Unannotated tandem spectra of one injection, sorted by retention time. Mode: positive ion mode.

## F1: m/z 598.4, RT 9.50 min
227.0	27
229.0	8
268.2	10
282.9	9
288.9	15
294.9	7
364.8	8
430.9	7
461.3	8
463.3	8
533.1	7
556.9	7
558.5	9
562.4	7
595.4	8
596.4	9
598.1	8
598.4	100

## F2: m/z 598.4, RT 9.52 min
157.0	7
159.0	7
186.9	7
235.1	9
262.9	7
283.3	7
295.0	7
326.2	7
452.3	7
472.3	9
483.3	7
556.8	7
566.9	11
587.4	7
595.9	7
595.9	8
596.4	9
598.4	100

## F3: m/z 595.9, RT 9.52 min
155.1	61
159.0	58
177.1	75
186.9	57
222.9	65
227.0	75
235.1	72
265.3	62
304.1	70
342.2	100
391.0	59
461.3	87
494.6	59
498.7	57
563.3	77
587.4	75
587.9	88
596.2	61

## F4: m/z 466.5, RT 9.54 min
156.1	3
226.9	2
242.0	2
242.3	3
243.9	2
258.5	2
263.9	2
270.3	2
271.5	2
314.3	2
330.9	2
376.9	2
388.1	2
404.0	2
463.3	2
464.4	3
466.3	6
466.5	100

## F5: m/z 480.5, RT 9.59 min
115.3	2
122.1	2
189.8	3
242.9	3
288.9	3
340.3	2
345.9	2
385.8	3
410.3	3
413.3	3
418.4	3
438.0	2
450.3	3
457.3	3
469.7	2
478.3	3
480.2	2
480.6	100

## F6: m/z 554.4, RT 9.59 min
156.1	10
159.0	8
178.1	8
222.1	7
226.1	7
227.0	15
243.7	8
258.2	7
302.2	10
352.9	9
418.8	10
501.3	8
508.3	8
508.5	7
543.9	7
552.3	8
552.4	7
554.4	100

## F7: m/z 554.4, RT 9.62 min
166.6	3
167.1	4
184.2	3
281.2	3
336.3	5
417.2	3
518.4	4
532.3	3
543.4	10
544.4	3
545.3	3
551.3	3
551.6	4
551.8	4
551.9	4
552.4	6
554.1	3
554.4	100

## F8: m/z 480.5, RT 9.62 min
137.8	6
141.0	6
142.1	6
204.0	7
215.3	6
226.9	6
240.3	5
242.3	13
243.3	7
257.3	6
271.0	6
413.3	6
451.7	7
453.8	7
478.5	7
480.6	100

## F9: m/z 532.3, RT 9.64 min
133.1	8
211.2	6
227.0	13
294.9	7
300.8	6
306.2	7
362.9	7
447.3	7
463.8	7
467.8	6
496.3	6
520.8	6
521.4	6
527.0	9
530.4	9
530.5	66
530.8	6
532.4	100

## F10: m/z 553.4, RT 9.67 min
169.1	8
185.0	7
185.1	10
227.0	10
243.9	9
273.2	10
302.2	8
439.8	9
483.8	8
508.5	11
519.8	9
537.0	10
550.6	8
550.9	9
551.1	9
551.4	12
551.6	8
553.4	100

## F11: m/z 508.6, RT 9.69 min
102.9	3
188.6	3
216.5	3
226.9	6
232.1	3
256.3	3
264.9	3
284.3	6
301.9	3
314.7	3
329.2	4
366.2	3
372.2	3
439.1	5
472.2	3
506.6	5
508.6	100
508.7	3

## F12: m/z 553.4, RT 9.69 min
236.9	7
243.2	9
273.2	8
290.4	6
355.2	7
417.7	6
488.8	7
505.4	7
511.0	8
534.6	8
539.4	7
542.4	8
550.6	19
550.7	7
551.0	8
551.4	6
553.4	100
553.5	6

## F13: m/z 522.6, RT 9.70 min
129.0	7
133.0	7
173.1	8
184.9	8
188.6	7
254.1	9
268.3	8
311.0	8
320.9	5
323.0	9
329.2	10
478.5	6
509.8	6
519.3	8
520.6	14
522.6	100

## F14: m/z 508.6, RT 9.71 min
166.1	5
202.1	3
232.2	3
248.1	3
254.1	3
256.3	3
268.3	3
285.8	3
305.9	3
306.9	4
314.2	3
373.2	8
389.8	3
499.8	3
506.6	4
508.4	5
508.6	100
508.7	3

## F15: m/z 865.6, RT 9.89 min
111.7	9
159.0	10
227.0	28
320.9	9
338.0	8
362.9	7
430.9	7
500.9	7
512.9	7
528.8	7
532.9	8
566.9	11
592.8	11
718.8	7
760.7	7
796.3	8
800.4	8
865.6	100

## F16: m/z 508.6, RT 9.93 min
207.6	2
215.8	2
256.3	3
256.3	2
298.2	3
306.9	4
348.6	2
410.5	2
414.8	2
430.6	3
441.1	2
469.8	2
473.3	3
504.8	2
506.6	3
506.9	2
508.5	72
508.6	100

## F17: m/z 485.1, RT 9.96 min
61.2	4
61.3	4
90.3	4
116.1	22
117.1	5
118.0	4
124.2	4
167.0	4
172.1	100
173.1	27
218.1	12
371.2	4
439.1	13
440.1	6
441.1	8
482.5	23
483.4	4
485.1	5

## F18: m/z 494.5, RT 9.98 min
174.7	1
177.1	1
227.0	4
240.3	1
242.3	2
247.2	1
277.2	1
288.9	2
357.1	1
379.9	1
430.9	2
438.1	1
447.9	1
453.8	1
492.6	2
494.6	100
494.7	1
494.8	1

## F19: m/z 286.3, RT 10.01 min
102.4	10
116.0	7
131.0	7
151.2	8
153.0	8
162.0	8
164.1	8
179.0	10
181.0	7
199.0	11
207.0	8
219.0	10
235.1	8
235.9	8
268.3	11
284.3	34
286.1	9
286.3	100

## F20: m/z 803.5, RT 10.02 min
195.3	3
227.0	6
228.0	3
244.0	3
301.1	11
302.2	5
410.3	3
413.3	100
414.3	26
415.3	10
416.3	2
420.4	2
430.9	4
447.6	2
495.3	3
498.9	3
634.7	2
719.8	2

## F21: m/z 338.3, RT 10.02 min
111.1	4
114.1	4
125.1	4
128.1	5
139.1	5
152.2	4
179.2	4
187.1	5
191.2	5
198.2	5
212.2	9
223.2	5
303.3	14
304.3	9
321.3	14
322.3	8
338.3	5
338.3	100

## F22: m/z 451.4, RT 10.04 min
114.5	7
145.9	6
229.0	7
244.2	5
255.2	6
301.1	7
336.4	7
374.0	8
382.3	6
411.3	7
413.3	22
414.3	6
416.8	9
435.3	5
448.4	7
451.2	5
451.4	100

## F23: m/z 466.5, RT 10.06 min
112.1	3
129.1	3
159.0	2
160.0	3
169.8	3
242.3	5
242.3	2
384.3	3
399.3	3
463.5	3
464.0	3
464.1	3
464.3	3
464.5	3
466.3	5
466.5	100
466.7	3
466.8	12

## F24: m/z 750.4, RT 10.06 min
45.6	8
160.0	6
226.9	17
238.9	7
334.1	5
413.3	10
414.8	6
540.8	5
694.3	6
695.3	8
709.4	100
710.4	50
710.6	7
711.4	75
712.4	26
713.4	13
746.8	7
750.5	10

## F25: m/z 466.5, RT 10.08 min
129.0	7
159.0	4
194.9	5
198.7	6
214.3	5
226.9	5
270.3	4
329.3	5
331.2	4
341.2	5
367.6	5
427.1	5
428.4	5
433.3	6
464.2	5
466.3	8
466.5	100
466.8	5

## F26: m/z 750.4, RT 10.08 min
159.0	5
201.0	6
226.9	7
413.3	5
430.9	10
474.9	5
513.0	6
601.1	5
693.3	6
709.2	7
709.4	100
710.2	5
710.4	59
710.9	5
711.4	61
712.4	35
713.4	11
746.9	5

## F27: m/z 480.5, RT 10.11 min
107.4	4
172.1	4
181.3	5
225.2	5
227.0	5
243.3	4
254.3	4
268.3	5
278.2	5
338.4	4
342.9	4
397.2	4
413.3	4
414.3	4
446.5	4
478.3	4
478.5	5
480.6	100

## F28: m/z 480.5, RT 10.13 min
133.1	3
172.1	3
193.1	3
224.1	2
227.0	3
240.3	3
249.2	2
317.5	3
332.8	3
353.8	2
361.5	3
411.1	3
445.3	3
446.8	2
447.1	3
458.5	3
480.5	100
480.7	2

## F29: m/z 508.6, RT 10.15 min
133.1	2
189.2	2
226.9	5
242.2	2
256.3	4
270.3	5
284.3	3
285.3	2
306.9	6
318.8	2
323.6	2
346.8	2
371.2	3
411.9	2
439.1	5
506.5	3
508.5	98
508.6	100

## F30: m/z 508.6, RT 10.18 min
88.1	6
97.1	5
184.9	5
211.2	5
256.3	5
256.3	9
284.3	8
288.9	5
306.9	5
308.9	5
371.2	6
375.2	4
395.8	5
451.8	5
505.5	5
506.6	7
508.6	100
508.7	5

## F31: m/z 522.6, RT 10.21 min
184.9	8
190.9	5
248.8	8
249.9	5
256.3	6
268.3	5
271.3	5
284.8	5
317.9	6
320.9	5
388.8	5
420.8	6
448.1	7
474.3	5
519.3	7
519.4	5
520.6	13
522.6	100

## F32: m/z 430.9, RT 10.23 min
75.3	8
91.0	8
149.1	6
159.0	15
183.2	7
184.9	6
227.0	100
228.0	10
294.9	9
315.9	7
320.9	10
348.5	6
362.9	12
387.2	6
395.1	9
428.3	11
429.3	7
431.2	7

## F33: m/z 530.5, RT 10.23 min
159.0	8
166.1	9
179.5	8
188.1	8
198.1	9
200.9	8
227.0	13
253.3	9
258.9	10
334.3	7
336.3	8
362.9	11
475.1	8
482.8	9
495.8	8
530.3	9
530.4	16
530.5	100

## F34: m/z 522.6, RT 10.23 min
146.1	6
184.9	9
253.9	6
260.9	6
269.3	6
270.3	15
280.3	7
298.3	6
320.9	8
388.9	13
455.3	8
481.3	8
489.3	7
519.2	7
520.3	6
520.5	5
520.6	14
522.6	100

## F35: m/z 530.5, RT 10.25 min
173.1	3
216.1	3
227.0	17
268.3	3
274.9	4
321.2	3
358.3	4
362.9	5
430.9	4
431.9	4
435.0	3
466.9	3
472.5	4
498.3	4
512.7	4
528.6	4
530.4	4
530.5	100

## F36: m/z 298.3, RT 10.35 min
79.4	7
91.8	4
113.4	5
181.2	5
184.9	16
184.9	5
185.9	6
205.1	5
215.9	5
221.9	5
228.9	4
233.9	5
240.2	6
252.9	10
256.3	5
257.2	10
298.3	100
298.4	4

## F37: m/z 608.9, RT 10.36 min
107.0	80
143.6	88
146.1	70
185.1	83
201.0	91
226.9	84
256.3	67
337.0	72
388.9	67
404.9	69
472.9	100
508.5	80
510.6	73
513.7	80
530.5	73
606.9	67
608.7	91
609.3	69

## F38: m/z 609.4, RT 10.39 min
201.0	93
227.0	100
243.7	61
263.1	56
272.2	55
272.7	48
282.3	59
283.3	49
295.2	54
322.4	52
374.9	49
404.9	51
404.9	48
472.9	88
575.3	48
576.8	58
589.3	65
606.4	49

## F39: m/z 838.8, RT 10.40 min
123.1	9
159.0	13
227.0	100
228.0	11
295.0	9
329.2	8
331.8	10
362.9	11
363.9	15
423.0	9
430.9	19
495.6	15
498.9	12
562.7	8
567.0	12
702.9	16
703.9	8
704.9	8

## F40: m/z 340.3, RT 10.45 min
64.2	6
111.1	4
114.1	5
151.1	4
155.9	4
160.1	5
171.0	6
184.2	5
225.1	5
227.3	5
273.0	5
307.0	6
315.1	5
321.3	6
338.2	5
338.3	6
340.2	5
340.4	100

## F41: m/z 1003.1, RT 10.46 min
106.5	7
159.0	8
185.0	8
227.0	14
270.3	7
313.0	10
327.2	7
362.9	8
430.9	20
475.6	7
494.6	100
495.6	51
495.6	9
496.6	8
696.9	7
770.9	7
832.8	7
1002.9	7

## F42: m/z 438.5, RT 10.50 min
65.3	3
194.9	4
214.3	4
227.0	4
236.5	3
242.3	6
253.0	4
290.9	4
333.5	4
371.2	13
371.2	6
372.2	10
399.3	5
436.5	6
438.2	6
438.3	3
438.4	5
438.5	100

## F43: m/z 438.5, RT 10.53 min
159.2	4
184.9	3
214.3	4
242.3	3
270.3	3
285.9	4
286.3	3
302.2	3
304.9	3
316.2	3
316.8	3
322.9	3
328.3	4
337.3	3
346.8	3
371.2	6
438.5	100
438.6	3

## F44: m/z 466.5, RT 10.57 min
167.1	4
227.0	11
228.0	6
252.9	5
266.0	4
285.8	5
291.8	4
347.2	4
431.3	5
438.4	4
461.5	4
463.3	5
463.5	4
463.8	4
463.8	4
466.3	12
466.5	100
466.8	6

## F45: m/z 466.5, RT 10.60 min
63.1	4
200.0	4
202.1	4
227.0	7
227.9	4
242.3	4
243.9	4
252.8	4
296.3	4
315.2	4
398.3	5
407.6	4
424.5	4
437.2	4
466.3	4
466.3	5
466.5	100
466.8	11

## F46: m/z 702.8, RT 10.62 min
112.8	8
159.0	32
173.1	7
227.0	53
230.0	7
252.9	9
286.3	9
294.9	8
350.0	8
362.9	19
363.9	8
430.9	100
431.9	16
498.9	27
566.9	15
693.9	8
699.5	17
700.5	8

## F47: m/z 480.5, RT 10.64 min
107.0	2
227.0	4
244.3	2
244.9	2
254.3	2
270.3	2
371.2	3
377.3	2
406.4	2
413.3	2
420.6	2
441.3	9
442.3	2
447.3	2
450.6	2
462.3	2
478.3	3
480.6	100

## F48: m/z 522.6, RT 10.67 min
178.8	1
184.9	3
213.0	1
227.0	1
263.1	1
270.3	3
320.9	3
321.2	1
321.9	1
372.2	1
388.9	1
456.8	1
456.9	1
476.5	1
519.6	1
520.4	2
520.6	3
522.6	100

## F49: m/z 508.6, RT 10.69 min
76.4	2
184.9	3
227.0	3
234.2	2
252.9	2
256.3	6
256.3	4
294.2	2
320.1	2
363.3	2
439.2	3
441.2	2
445.8	3
470.3	2
485.3	2
506.6	3
508.6	100
508.7	3

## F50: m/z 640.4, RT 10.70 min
135.1	6
214.7	5
216.9	5
227.0	7
243.2	5
294.9	5
312.3	5
330.2	5
346.8	5
362.9	4
424.9	4
472.9	5
503.2	5
540.7	5
575.8	5
606.9	5
638.7	6
640.4	100

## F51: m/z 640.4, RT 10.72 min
159.0	5
227.0	6
228.0	4
243.2	8
283.3	7
301.2	5
311.3	7
325.3	4
362.9	5
432.9	4
529.0	4
570.9	4
606.4	5
638.0	8
638.5	5
640.4	100
640.6	6
640.8	5

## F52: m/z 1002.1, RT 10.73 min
159.0	14
227.0	16
269.0	8
312.6	9
430.9	10
457.8	9
466.9	7
477.0	7
492.6	7
494.6	100
495.6	49
496.6	10
522.6	9
524.8	7
525.8	7
638.9	7
766.5	7
915.8	7

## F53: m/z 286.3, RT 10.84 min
89.4	3
118.2	2
119.0	3
160.1	3
200.9	2
238.9	2
243.9	2
246.9	3
250.1	3
268.3	3
269.3	3
269.9	2
284.3	3
284.3	18
284.3	4
286.2	3
286.3	100
286.4	3

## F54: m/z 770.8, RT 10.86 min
145.4	9
159.0	32
227.0	100
261.8	9
263.1	13
362.9	44
363.9	15
430.9	53
498.9	55
500.9	14
566.9	65
567.9	10
633.1	9
634.9	43
635.9	17
653.4	10
702.9	13
770.9	10

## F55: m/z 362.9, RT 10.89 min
56.1	6
71.9	7
76.9	6
76.9	6
159.0	100
199.0	6
214.2	6
227.0	96
227.0	7
294.9	5
303.1	6
360.4	6
361.2	7
361.2	6
361.2	10
362.7	5
363.2	26
363.3	10

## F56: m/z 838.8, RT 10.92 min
141.1	9
159.0	12
226.9	8
227.0	100
295.2	9
319.1	9
362.9	17
369.9	8
430.9	22
499.9	13
566.9	38
567.9	12
568.9	12
572.8	9
633.8	9
634.9	16
702.9	27
838.6	8

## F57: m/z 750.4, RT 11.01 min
187.0	3
226.9	5
252.9	3
443.1	3
459.4	3
494.6	4
495.6	4
653.3	3
669.5	3
693.3	9
694.4	5
709.4	100
710.4	35
711.4	62
712.4	23
713.4	3
746.8	4
750.7	3

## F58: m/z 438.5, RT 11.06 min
144.1	3
187.0	3
187.0	3
215.3	2
216.3	2
236.2	2
242.3	3
245.4	2
250.4	2
259.6	2
345.8	3
371.2	4
371.8	3
389.9	2
392.6	3
436.3	3
438.5	100
438.6	3

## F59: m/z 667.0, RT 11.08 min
157.1	13
159.0	40
198.0	14
226.9	100
243.2	12
283.3	13
293.0	13
340.4	12
362.9	34
430.9	59
496.3	16
525.4	12
530.9	12
566.9	15
634.9	14
664.5	14
665.5	15
667.0	26

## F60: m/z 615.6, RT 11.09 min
159.0	12
226.9	17
251.1	9
306.9	9
357.1	8
362.9	13
422.9	12
429.2	8
498.4	8
507.1	8
609.4	8
611.9	22
612.4	19
612.9	8
613.3	27
613.9	8
615.6	100
615.7	12

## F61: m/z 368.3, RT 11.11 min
111.7	4
122.3	5
140.1	4
231.1	4
252.9	9
282.3	56
283.3	9
298.3	4
308.3	16
309.3	4
326.3	44
327.3	5
328.4	4
343.6	4
352.4	4
366.1	6
368.4	100
368.4	29

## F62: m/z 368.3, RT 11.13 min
84.1	6
131.1	6
154.3	6
184.9	8
216.9	6
237.3	7
253.9	7
268.3	9
282.3	91
283.3	17
284.3	8
308.3	17
326.3	58
327.3	19
345.9	6
366.4	7
368.4	100
368.4	26

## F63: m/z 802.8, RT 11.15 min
201.1	8
217.9	10
227.0	100
227.9	14
248.2	9
266.0	8
294.9	9
307.2	9
320.9	8
342.6	11
362.9	30
430.9	36
431.9	8
457.8	11
498.9	20
511.4	9
566.9	9
728.0	8

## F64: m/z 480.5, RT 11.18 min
108.0	4
109.1	7
159.0	6
169.2	5
176.0	4
217.1	4
226.9	5
228.3	7
239.2	5
242.9	5
245.1	5
270.3	4
391.3	6
414.6	5
441.3	4
452.3	5
474.9	4
480.5	100

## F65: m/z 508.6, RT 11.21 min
62.3	4
140.1	3
195.8	4
215.8	3
228.2	3
256.3	6
256.3	4
272.1	3
274.8	3
285.3	4
306.9	3
310.3	3
371.2	12
439.1	3
463.0	3
470.3	3
506.6	5
508.6	100

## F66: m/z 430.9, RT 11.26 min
59.3	3
91.0	4
159.0	11
161.0	2
227.0	100
294.9	3
311.3	3
320.9	3
321.1	2
362.2	3
362.7	2
362.9	7
371.2	3
388.9	3
427.3	2
428.2	3
428.3	3
429.2	2

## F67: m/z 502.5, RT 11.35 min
176.7	2
184.9	3
227.0	9
228.0	3
229.0	3
229.0	3
266.0	2
296.0	2
320.9	2
335.1	2
362.9	2
388.8	3
430.9	2
456.8	2
458.2	2
500.5	11
500.6	2
502.5	100

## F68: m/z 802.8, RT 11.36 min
159.0	61
163.5	10
216.9	10
227.0	100
312.1	11
323.3	12
356.9	11
362.9	28
364.9	16
430.9	79
432.9	12
498.9	38
548.5	10
566.9	21
634.9	17
667.2	11
702.9	14
774.1	14

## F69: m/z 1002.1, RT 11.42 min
159.0	12
227.0	28
228.0	8
362.9	15
362.9	17
430.9	12
440.4	11
456.8	14
494.6	27
495.6	8
522.6	100
523.6	52
583.0	9
702.9	11
770.9	9
838.8	8
864.8	9
999.6	10

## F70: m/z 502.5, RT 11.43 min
185.9	2
226.9	6
228.0	2
291.0	1
294.9	1
317.5	1
320.9	2
362.9	2
378.3	1
388.9	2
426.0	1
478.4	1
499.3	1
500.5	6
502.2	1
502.3	2
502.4	2
502.5	100

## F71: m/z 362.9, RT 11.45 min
68.7	4
148.1	4
151.8	4
159.0	77
159.0	4
171.0	4
184.9	4
227.0	100
228.0	6
229.0	7
233.9	4
291.9	4
361.2	5
361.2	6
361.2	7
361.4	4
362.7	6
363.2	16

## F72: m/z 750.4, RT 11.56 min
124.1	9
159.0	12
226.9	29
252.9	10
273.2	10
343.1	15
447.9	10
458.9	9
494.6	9
693.3	11
695.3	9
709.4	100
710.4	30
711.4	37
712.4	12
746.8	16
747.7	11
750.5	13

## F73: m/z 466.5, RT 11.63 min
159.0	4
227.1	16
266.1	1
327.0	1
337.1	1
363.1	1
399.4	1
399.4	1
431.1	1
432.1	1
463.5	2
463.7	1
464.0	2
464.4	1
464.5	1
464.7	3
466.5	8
466.8	100

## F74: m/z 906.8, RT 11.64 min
59.7	7
159.0	9
227.1	100
295.1	10
363.1	38
431.1	10
432.1	8
447.1	7
499.1	8
499.1	12
567.2	7
591.6	7
635.2	17
703.2	14
771.2	17
825.9	7
839.2	8
905.0	8

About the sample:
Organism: Cyanobacteria
Instrument: maXis
Preparation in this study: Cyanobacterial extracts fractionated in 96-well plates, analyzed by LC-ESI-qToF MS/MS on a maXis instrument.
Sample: method: LC-ESI-qToF MS/MS, maXis
Data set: Cyanobacteria
